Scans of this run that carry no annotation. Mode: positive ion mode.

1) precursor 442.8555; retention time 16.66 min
195.1209,52;210.8845,19;216.9193,27;226.9513,100;236.9339,23;239.9097,20
242.9292,21;260.8848,25;263.9424,21;280.9861,23;288.9271,41;298.9149,22
300.2875,50;306.8923,52;328.0098,22;331.9947,21;347.0562,24;348.9438,23
362.0340,22;414.9913,20;441.2903,52;441.3066,50

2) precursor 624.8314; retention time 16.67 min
200.9581,18;216.9200,11;216.9310,12;218.9173,12;225.0548,30;226.9514,100
300.8896,9;311.0377,8;317.0669,9;318.9814,9;352.8968,36;356.9290,9
362.9260,25;362.9487,7;362.9633,8;380.8787,8;420.8875,16;422.8851,15
424.8936,11;444.9788,15;489.9267,8;622.0255,9

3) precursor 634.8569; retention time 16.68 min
225.0519,54;226.9524,100;226.9692,14;226.9865,7;227.9595,6;249.9098,5
265.0526,4;285.8166,4;300.9017,5;361.0099,5;361.0260,12;361.0478,4
362.9272,56;362.9459,20;363.9240,12;430.9175,62;431.9199,8;457.8927,5
498.8998,12;565.0088,5;566.8964,5;577.9411,4

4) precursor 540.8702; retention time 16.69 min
200.9497,63;200.9725,11;201.9611,11;203.0712,9;216.9226,11;225.0392,11
225.0522,18;226.9528,42;227.9489,16;242.9201,11;268.9433,13;294.9162,9
294.9341,11;311.0324,11;327.2006,33;336.9259,100;336.9505,14;379.0244,9
404.9235,19;407.0016,11;469.8045,9;485.8055,12

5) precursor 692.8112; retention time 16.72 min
200.9533,11;216.9189,9;216.9592,8;218.9223,8;225.0558,29;226.9524,100
242.9254,7;267.9301,11;284.9270,8;352.8983,7;362.9339,9;395.3665,7
420.8835,26;422.8887,7;430.9121,8;430.9264,12;488.8702,13;490.8993,10
556.8418,10;556.8658,11;556.9037,13;647.8904,8

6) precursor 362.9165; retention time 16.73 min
199.9896,8;224.9359,7;225.0566,40;225.0602,32;226.0506,13;226.0715,7
226.9534,100;226.9758,14;227.0481,12;227.9572,10;229.1222,7;235.9170,7
252.8964,7;265.0777,8;265.9140,7;266.8902,7;268.9950,7;285.0240,7
316.8683,12;331.1056,7;347.2958,7;360.7112,7

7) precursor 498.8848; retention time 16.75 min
225.0502,28;226.0502,2;226.0621,3;226.9314,4;226.9527,100;227.0471,2
227.0600,2;227.9515,3;270.9569,3;283.1772,6;293.0447,6;294.9376,6
295.0397,2;346.9607,2;361.0279,6;362.0237,4;362.9283,17;363.9308,2
387.9980,2;430.9111,2;466.9451,2;497.3068,2

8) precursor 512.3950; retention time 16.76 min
200.9562,44;220.1632,23;225.0556,61;226.9544,100;227.9506,48;232.9013,29
242.9185,40;242.9315,45;282.9603,25;297.2788,31;306.8933,76;308.8908,39
318.8029,25;327.2043,75;328.2132,25;336.7877,38;336.8028,42;350.9507,27
363.7897,25;381.7995,25;471.7893,24;489.8082,43

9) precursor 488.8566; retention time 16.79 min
200.9485,20;216.9236,100;218.9247,13;218.9368,12;225.0576,29;225.0737,11
226.9520,98;226.9688,25;226.9862,10;232.9111,11;250.9939,11;284.9562,37
292.8954,10;293.0421,10;297.9128,11;309.0325,11;327.0155,16;336.8067,16
345.0230,10;363.0203,16;440.7187,12;471.7905,11

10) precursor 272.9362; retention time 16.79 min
198.1085,6;201.0083,6;201.1646,7;211.1447,4;219.0584,8;225.0347,20
225.0563,100;225.1679,3;226.0640,21;237.1884,8;242.0913,3;244.2660,8
246.9914,2;249.0164,2;254.1151,6;271.2896,8

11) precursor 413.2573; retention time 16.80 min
196.1312,19;201.1451,20;221.2184,25;226.9556,67;232.1817,19;264.2409,19
268.0167,21;288.9476,17;297.2578,19;297.8388,17;301.1370,17;306.8888,17
325.0149,17;340.8022,17;345.0548,49;345.0782,100;353.1917,20;353.2089,18
367.2617,18;372.9218,18;395.3401,19;395.3729,26

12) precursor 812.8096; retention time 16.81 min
198.9585,7;200.9535,21;225.0551,13;226.9527,100;226.9774,19;227.0547,6
288.9204,9;310.9110,7;351.0029,7;362.9256,11;362.9316,18;362.9374,10
368.8780,6;394.8818,7;430.9209,11;457.8273,8;539.9864,7;540.8944,18
566.8930,9;608.8802,8;608.9213,8;696.8586,7

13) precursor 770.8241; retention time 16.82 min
216.9245,5;225.0541,26;226.9528,100;226.9763,11;227.9550,4;233.1779,4
346.9595,4;361.0328,13;362.0355,5;362.9285,24;370.8755,4;383.0146,5
430.9029,8;430.9176,11;464.9752,4;486.8785,4;498.8995,11;498.9185,6
566.8960,14;634.8168,4;634.8834,5;702.8566,3

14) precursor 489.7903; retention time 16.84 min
200.9519,15;216.9241,43;216.9368,23;217.7847,9;218.9205,19;219.0516,9
225.0578,39;225.0720,14;226.9531,100;226.9788,13;242.9270,11;284.9534,14
284.9919,21;288.9244,51;314.8507,18;324.9562,13;351.0046,11;361.0310,13
371.1620,15;422.9751,10;471.3351,13;471.8020,11

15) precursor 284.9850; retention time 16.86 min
200.9866,97;201.1277,94;205.1312,89;211.1803,94;213.1290,71;217.0308,94
217.0759,74;222.9361,86;225.0668,91;226.0577,100;226.8801,94;227.0669,74
228.9392,71;241.0468,86;241.0991,86;241.1942,80;243.1118,69;245.1592,74
254.1297,74;266.1255,83;283.1045,80;283.2565,74

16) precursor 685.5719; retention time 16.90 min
200.9553,16;216.9181,10;225.0491,33;225.0642,8;226.9501,100;226.9708,7
227.9490,10;227.9598,7;267.9215,9;294.9395,15;306.9303,8;361.0292,16
362.9287,23;368.0674,7;385.3778,7;429.0210,9;430.9264,22;497.0021,18
540.8942,7;562.8909,8;612.0123,9;683.5844,11

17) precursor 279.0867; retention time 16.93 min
194.9795,6;194.9956,12;197.0477,6;201.0062,6;201.0485,100;202.0467,14
203.0144,8;203.0662,15;205.0325,9;213.0777,6;219.0551,98;219.0701,26
219.1060,8;220.0383,7;220.0615,15;225.0714,6;238.0498,11;242.0699,8
242.1008,8;249.1275,8;250.1845,7;259.2063,6

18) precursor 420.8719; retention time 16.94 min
209.1099,11;210.9824,9;214.9924,10;216.9230,100;225.0553,25;226.9552,94
230.9239,9;232.9100,9;239.1421,10;241.1086,9;241.1557,16;245.0442,9
271.1661,10;288.1586,17;318.8782,10;335.2410,10;337.9948,13;347.0021,10
348.9582,10;355.0108,17;395.0085,9;405.4606,9

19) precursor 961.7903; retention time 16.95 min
225.0549,6;226.9530,100;226.9747,9;242.9280,6;294.9371,9;324.3327,6
361.0338,6;398.8893,5;430.9090,11;599.5095,9;599.5176,11;600.4990,15
601.4988,7;621.4962,19;659.6067,8;660.5961,6;660.6240,5;661.6022,5
681.5693,7;957.8723,12;958.8874,15;959.5523,6

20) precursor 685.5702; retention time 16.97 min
200.9557,13;216.9238,9;216.9404,10;225.0538,42;226.9538,100;227.9553,14
242.9262,17;253.9518,10;258.9623,10;333.8976,11;346.9764,14;361.0322,25
362.9209,35;379.0333,8;395.0042,9;398.8303,10;412.9958,10;414.9488,10
430.9138,47;498.9005,12;522.0706,11;610.8303,10

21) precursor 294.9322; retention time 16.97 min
199.0555,10;201.0561,11;203.0727,40;204.0824,11;219.2080,11;225.0513,71
225.0663,41;225.1151,20;226.0544,23;226.0692,11;226.9424,14;226.9561,100
226.9931,10;233.2139,12;235.1071,13;237.1790,12;249.1275,10;251.2389,13
264.2708,10;278.2217,18;284.8380,11;293.1889,11

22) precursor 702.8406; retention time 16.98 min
200.9529,6;218.9147,5;225.0548,16;225.0683,6;226.0481,5;226.9521,100
226.9759,11;284.9895,6;294.9383,15;298.9768,5;344.8504,5;361.0292,10
362.9267,23;362.9586,5;385.1754,5;430.9153,91;430.9702,6;498.9012,12
498.9172,11;564.9976,6;566.8936,12;566.9220,5

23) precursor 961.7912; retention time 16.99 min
225.0568,10;226.9532,100;226.9751,17;242.9257,8;263.2331,6;264.2439,6
288.9248,6;361.0244,7;362.9273,25;420.8886,7;430.9154,7;470.8947,6
498.9080,8;600.5004,12;601.5099,8;621.4822,12;659.5901,17;659.6090,18
660.6003,25;681.5836,14;681.6008,7;958.8884,9

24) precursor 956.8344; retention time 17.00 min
216.9273,9;225.0474,6;226.9514,68;242.9287,10;245.2252,9;263.2382,27
295.9424,5;336.9270,6;338.2770,7;362.9287,9;430.9132,17;430.9266,13
431.9179,7;498.9170,7;599.5084,69;599.5729,7;600.5161,21;659.5964,100
659.6782,6;660.6041,48;661.6119,9;863.9005,6

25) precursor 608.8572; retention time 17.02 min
198.9605,16;200.9531,75;216.9263,16;218.9206,16;225.0558,70;226.0610,21
226.9524,100;226.9717,27;247.0505,18;267.0953,19;293.0786,19;294.9345,21
302.8838,19;309.2794,22;336.9259,92;352.8954,20;361.0242,40;362.9059,18
362.9291,28;404.9088,57;472.2436,19;472.9001,66

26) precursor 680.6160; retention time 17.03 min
203.1833,8;216.9158,8;226.9528,47;247.0358,7;263.2365,7;272.9518,7
294.9381,11;362.9284,10;381.3687,8;383.3684,100;383.4088,9;384.3734,35
439.2032,8;448.9211,7;495.2690,14;496.2784,8;544.9006,9;551.3300,10
551.3375,8;640.8412,7;663.4562,13;664.4612,14

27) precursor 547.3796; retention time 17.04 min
204.9569,5;225.0557,12;226.9514,43;265.0508,8;272.9453,8;278.9744,5
284.9594,5;305.1391,100;305.1649,5;306.1527,14;323.1044,5;323.1553,26
336.7933,7;343.9349,5;361.0287,17;362.9212,5;435.0284,5;471.8004,9
486.9141,5;489.8032,11;522.0653,5;526.8257,5

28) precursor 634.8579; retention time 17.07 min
225.0550,28;226.0560,4;226.9516,100;227.0589,4;265.0519,4;267.0979,4
268.9072,5;288.9316,4;293.0464,4;294.9435,5;361.0217,8;362.9277,49
362.9514,6;398.8280,4;415.8813,5;430.9128,37;430.9389,7;457.8932,4
497.0136,5;498.9068,9;566.8917,4;587.9177,4

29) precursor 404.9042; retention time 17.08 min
194.9966,19;200.9541,100;202.9904,15;204.9315,25;205.9081,16;216.9241,34
225.0806,18;226.9531,77;252.1496,15;256.2425,16;267.0353,28;273.1156,15
290.0598,15;299.1241,19;305.2257,15;311.0595,19;335.0168,15;338.9115,15
372.1122,19;373.2382,16;379.0289,39;395.8456,22

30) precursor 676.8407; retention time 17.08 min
200.9516,77;218.9219,13;225.0520,62;226.9522,100;247.0361,13;281.2488,14
336.9312,20;361.0296,19;362.9329,13;381.3421,12;383.3605,20;404.9150,58
406.9662,15;408.9299,12;460.8916,16;472.9049,25;474.9366,15;496.8359,11
540.8917,25;608.8918,11;632.9880,12;663.4628,14

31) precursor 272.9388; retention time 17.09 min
195.1100,13;197.0305,16;197.0928,12;197.9793,14;203.8952,8;205.1159,14
210.8979,13;217.0827,8;219.1967,19;219.2284,9;220.9293,9;224.0300,13
225.0543,100;226.0577,15;227.0554,10;246.0132,8;255.1801,9;256.1935,13
257.2654,9;270.2845,7;271.1711,14;271.3199,10

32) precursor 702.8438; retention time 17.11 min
216.9250,4;225.0548,8;226.9516,100;226.9766,11;242.9288,6;265.0443,5
288.9257,4;293.0448,7;294.9462,7;361.0336,4;362.9272,30;362.9481,6
362.9616,4;430.9126,49;498.8921,9;498.9070,10;564.9882,5;566.8687,4
566.8898,8;634.8691,4;688.8483,4;700.5434,3

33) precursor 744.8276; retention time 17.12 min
200.9525,48;216.9290,15;225.0539,25;226.9519,100;226.9755,16;246.9435,9
288.9164,6;293.0410,6;312.9034,6;336.9242,16;346.9895,6;352.9013,7
360.1968,7;361.0343,14;362.9292,9;404.9202,9;430.9161,7;472.9334,7
498.9058,6;566.8923,6;592.9135,6;608.8818,13

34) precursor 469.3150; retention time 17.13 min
197.0180,61;200.9556,27;225.0514,24;226.9482,36;234.9306,17;245.1219,100
246.1165,31;249.0768,19;265.0450,27;268.0970,19;273.0455,19;280.8886,17
283.1741,96;294.9221,42;329.1725,35;330.8951,28;335.0909,31;336.8770,17
351.0345,21;371.8465,23;385.8076,22;419.0082,21

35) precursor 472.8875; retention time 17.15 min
200.9494,100;200.9921,10;218.9293,10;225.0049,9;225.0507,40;226.8916,14
226.9518,91;233.8947,8;240.9494,8;249.1802,16;267.1929,9;268.9599,10
270.9859,15;294.9174,41;295.3028,9;336.9296,46;361.0204,11;379.0475,13
407.8901,12;413.2718,11;413.2912,12;470.3325,10

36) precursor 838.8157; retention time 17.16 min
200.9539,5;216.9297,5;226.0515,4;226.9531,100;226.9955,4;227.9564,4
242.9274,14;270.9771,5;288.9140,5;294.9400,7;303.9310,4;361.0289,9
362.9301,23;430.8857,4;430.9175,24;498.8952,6;498.9101,5;566.8960,16
702.8621,20;702.8889,9;705.8328,4;770.8716,8

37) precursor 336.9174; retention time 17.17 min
203.0275,23;203.1060,22;208.0973,23;210.8979,23;225.0523,100;225.8921,20
226.8885,36;235.8889,22;245.1286,35;245.1592,24;252.9500,24;254.8868,26
277.2778,26;282.9989,22;288.1650,21;289.0127,25;296.2980,25;305.1348,30
307.0766,21;307.1812,27;311.0244,21;316.3083,26

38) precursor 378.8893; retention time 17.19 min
195.1240,54;208.8826,30;219.1332,15;222.8859,13;226.8991,42;233.8642,15
236.8738,20;240.9043,15;242.9271,32;245.1191,25;252.8691,21;252.9488,25
253.0157,21;254.8877,35;273.2067,20;275.8928,14;278.9243,15;280.9106,18
308.8980,14;322.1724,14;324.0959,14;337.9759,100

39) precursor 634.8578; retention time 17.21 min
198.9538,8;225.0526,44;226.9523,100;226.9785,14;267.1003,4;268.8987,5
270.9547,5;293.0406,5;294.9490,14;300.9013,5;361.0246,9;361.0299,10
362.9258,51;396.8618,5;429.0162,5;430.9161,47;430.9478,11;485.8511,4
497.0035,5;498.9014,13;531.8536,4;566.8940,5

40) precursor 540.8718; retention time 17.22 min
200.9562,80;201.9633,14;224.8809,11;225.0529,48;226.1830,21;226.9496,95
226.9702,15;227.0076,13;237.2238,12;270.9796,11;288.9264,20;311.0376,16
327.1960,46;335.0304,24;336.9254,100;336.9550,27;336.9726,23;337.9413,11
404.9192,36;465.7819,11;496.9981,12;516.9913,15

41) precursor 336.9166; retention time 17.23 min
198.1839,14;200.9498,22;205.8290,14;211.1492,13;222.8630,14;223.9178,13
225.0527,100;225.0944,13;226.8986,13;227.8958,15;229.0620,12;235.1371,14
236.8797,12;237.0352,13;245.1113,13;246.1213,12;267.1039,28;272.0794,13
278.2415,15;304.9129,12;334.1935,15;335.2242,13

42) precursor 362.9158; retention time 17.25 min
216.8798,5;218.0197,6;218.8750,5;224.8947,5;225.0561,43;226.9531,100
226.9662,17;226.9955,8;227.0509,10;227.9536,4;231.8856,5;234.9001,4
238.9079,6;239.0735,4;263.2341,4;283.8855,5;290.8817,5;303.2392,5
309.9194,7;330.2566,4;344.1337,4;361.4064,5

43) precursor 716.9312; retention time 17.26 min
200.9520,6;200.9656,6;225.0545,31;226.9502,100;226.9841,9;242.9264,13
253.9492,6;258.9636,8;262.9727,8;268.9122,6;284.9970,7;308.8845,8
308.9167,7;326.9157,9;361.0190,7;362.9278,27;430.9148,22;442.8705,12
546.8749,6;582.8585,6;582.8857,6;648.9658,14

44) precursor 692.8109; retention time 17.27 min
198.9533,19;200.9506,17;216.9022,9;216.9245,17;218.9177,8;225.0514,48
225.0691,8;226.9533,100;226.9816,9;293.0477,12;294.9409,8;352.8986,11
361.0276,20;362.9229,16;420.8871,49;422.8905,14;430.9148,24;430.9311,10
488.8755,33;554.9625,11;556.8661,10;566.8951,12

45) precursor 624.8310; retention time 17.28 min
200.9503,13;216.9254,31;216.9368,10;225.0598,25;226.0578,9;226.9524,100
227.9550,9;232.8774,7;242.9302,8;275.2689,10;284.9621,8;336.9220,10
352.8935,31;354.8895,10;361.0189,15;361.0359,13;362.9282,28;420.8843,41
430.9147,12;444.9865,7;488.8769,19;554.9147,8

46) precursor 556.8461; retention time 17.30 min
216.9260,39;225.0548,34;226.9533,100;226.9798,10;247.0347,11;288.9106,9
307.8040,6;325.0135,7;327.0062,8;327.0169,10;352.8937,24;354.9037,14
361.0345,13;361.0423,13;361.0651,10;365.9773,7;371.2210,11;371.2354,9
372.2271,7;420.8925,13;421.9055,7;496.9929,7

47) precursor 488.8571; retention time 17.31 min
200.9660,22;200.9745,19;216.9240,100;216.9397,44;216.9513,30;218.9210,41
218.9547,15;225.0520,69;226.9525,72;227.0485,16;258.8934,15;261.9467,16
284.9045,30;284.9556,18;285.9397,17;294.0415,15;322.9835,15;327.0098,30
352.8967,60;352.9738,22;439.0536,19;487.3279,16

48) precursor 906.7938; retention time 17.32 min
200.9532,6;226.9522,100;226.9742,18;288.9217,5;294.9447,10;298.9668,5
333.9417,4;361.0332,9;362.9286,26;398.8238,4;430.9106,14;430.9372,5
431.9090,4;486.9056,7;497.0065,4;499.8397,4;532.8143,4;634.8884,5
657.9435,4;770.8472,4;845.2845,4;903.7567,5

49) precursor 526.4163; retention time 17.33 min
216.9238,12;221.1377,13;225.0527,22;226.9538,100;257.0125,9;266.9254,11
288.9061,9;288.9228,12;294.9457,11;320.9334,9;320.9495,18;322.9657,9
327.0209,11;327.2032,69;346.9394,10;348.1665,12;352.9057,15;362.9271,11
364.1183,10;487.0393,11;489.8083,15;509.4078,14

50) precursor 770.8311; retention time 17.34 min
216.9221,8;218.9197,5;225.0541,14;226.9531,100;284.9589,6;293.0523,4
294.9370,7;352.9005,5;361.0304,7;362.9262,16;362.9449,9;363.9360,6
430.9163,21;497.0048,5;498.9006,20;522.9391,4;566.8840,6;586.9645,6
586.9818,5;634.8930,6;675.8151,4;702.8639,6

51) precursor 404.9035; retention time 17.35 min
195.1224,22;198.1064,11;198.9562,11;200.9541,100;204.1048,16;210.9756,21
225.0573,40;226.0578,11;227.1270,14;240.9585,15;243.2001,14;252.1812,16
270.9771,12;307.2054,17;311.0384,18;322.9752,11;329.3337,11;339.0298,13
346.0760,13;379.0290,19;379.0482,13;387.2071,12

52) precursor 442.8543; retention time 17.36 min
203.1257,28;225.0600,31;226.9540,68;226.9932,34;238.9173,29;240.1517,29
240.9078,34;264.1895,41;271.8901,30;272.9765,42;284.0042,32;285.1430,36
306.8963,41;308.9057,65;316.9703,31;336.9254,58;344.9934,100;348.8381,34
412.9905,36;427.3943,32;427.4481,32;441.3006,36

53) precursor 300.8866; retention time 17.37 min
196.9736,24;197.1401,7;198.9238,6;198.9972,8;199.8771,7;203.0013,7
204.8879,8;217.1978,8;218.9293,9;231.2078,9;233.1952,8;243.1715,8
244.9388,9;245.1192,100;245.1640,11;258.8811,7;262.8965,9;263.1174,8
263.1422,9;264.1812,6;271.0048,7;284.3474,10

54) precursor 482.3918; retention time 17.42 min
216.9136,8;225.0508,18;225.0625,20;226.9525,100;227.9578,10;242.2343,8
242.9305,8;265.0448,14;276.9312,12;280.9810,8;283.1761,70;285.0279,15
301.1848,9;319.7946,8;343.9708,12;369.9795,12;371.8749,11;384.9452,11
413.2724,11;424.9073,9;436.6981,12;465.3885,10

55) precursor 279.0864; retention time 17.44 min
194.9924,7;201.0473,100;202.0499,19;203.0795,18;203.1082,7;205.0567,7
209.0900,7;210.9757,5;214.9319,7;217.0128,8;218.0197,7;218.0356,7
219.0321,8;219.0576,56;219.0788,9;225.0508,7;227.0555,8;228.0900,6
238.0513,22;250.1773,6;250.1918,7;269.1633,9

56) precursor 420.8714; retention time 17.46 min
198.9648,16;216.9241,100;218.9258,30;225.0570,61;226.9517,51;226.9619,40
232.9067,22;234.9330,12;239.1484,33;244.9286,12;260.9269,12;264.1638,15
282.0290,12;282.9784,12;323.8424,12;332.9047,12;355.1796,14;373.0904,12
380.8684,16;381.9357,12;419.1931,12;419.3217,12

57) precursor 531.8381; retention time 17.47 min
200.9489,16;225.0523,44;226.0580,13;226.9526,100;226.9665,23;228.9569,11
293.0475,12;301.0147,17;329.2142,12;329.9413,10;330.8144,24;330.9036,10
330.9790,12;334.9244,17;361.0251,20;361.1011,13;362.9306,25;363.7867,15
363.7978,10;430.9290,10;471.7911,17;489.8081,43

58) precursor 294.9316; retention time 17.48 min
195.9726,5;203.0703,36;203.0929,11;205.1970,8;217.0861,13;222.8699,8
225.0551,100;225.0787,9;226.0532,9;226.0647,5;226.9473,50;227.0485,6
229.0713,5;237.0753,7;238.9292,5;251.2389,6;260.2128,5;264.2708,10
265.1400,7;277.1962,7;292.8955,7;293.2676,7

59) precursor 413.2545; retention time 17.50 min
209.9780,29;210.9743,33;220.1473,21;225.0531,49;226.9482,42;226.9687,100
226.9778,75;229.1084,22;232.9082,49;253.0036,21;280.2528,20;301.1450,29
308.9922,32;319.2876,30;345.0785,71;355.3065,43;372.1536,20;377.2979,20
387.9774,32;387.9922,25;395.3768,21;411.1180,21

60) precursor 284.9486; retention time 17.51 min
197.0241,62;209.0989,52;227.1454,67;228.0969,27;237.1861,37;245.1185,35
249.1859,100;251.1734,15;254.2127,38;260.8453,19;268.1496,54;269.1382,19
283.1303,65;283.2617,60

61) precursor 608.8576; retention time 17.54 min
200.9521,75;216.0645,8;225.0537,33;225.0692,12;226.0566,9;226.9543,98
226.9787,18;257.2408,9;257.2521,9;265.0504,10;284.9724,9;311.0430,15
336.9311,100;344.9745,9;361.0330,16;362.9216,8;404.9176,54;420.8824,11
430.9202,14;472.9051,27;473.1687,9;512.9711,11

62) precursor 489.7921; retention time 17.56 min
200.9453,19;216.9268,66;218.9208,31;222.9384,10;225.0529,56;226.0532,17
226.9534,100;226.9794,19;268.9748,23;288.9258,41;303.8086,12;352.8911,19
352.9003,19;352.9049,11;360.7484,15;361.7411,10;362.9230,16;420.8797,14
429.3670,15;444.9684,14;455.9688,10;471.8046,19

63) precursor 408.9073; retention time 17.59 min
195.1220,100;197.1960,19;205.1970,19;209.1542,20;216.9204,21;218.9203,21
225.0518,61;225.0692,26;226.9545,63;231.1064,34;233.9462,19;247.1912,20
272.9430,36;273.9463,36;275.9106,19;283.1741,21;295.8502,20;306.8915,20
317.0030,20;321.9966,22;339.0357,32;379.0215,28
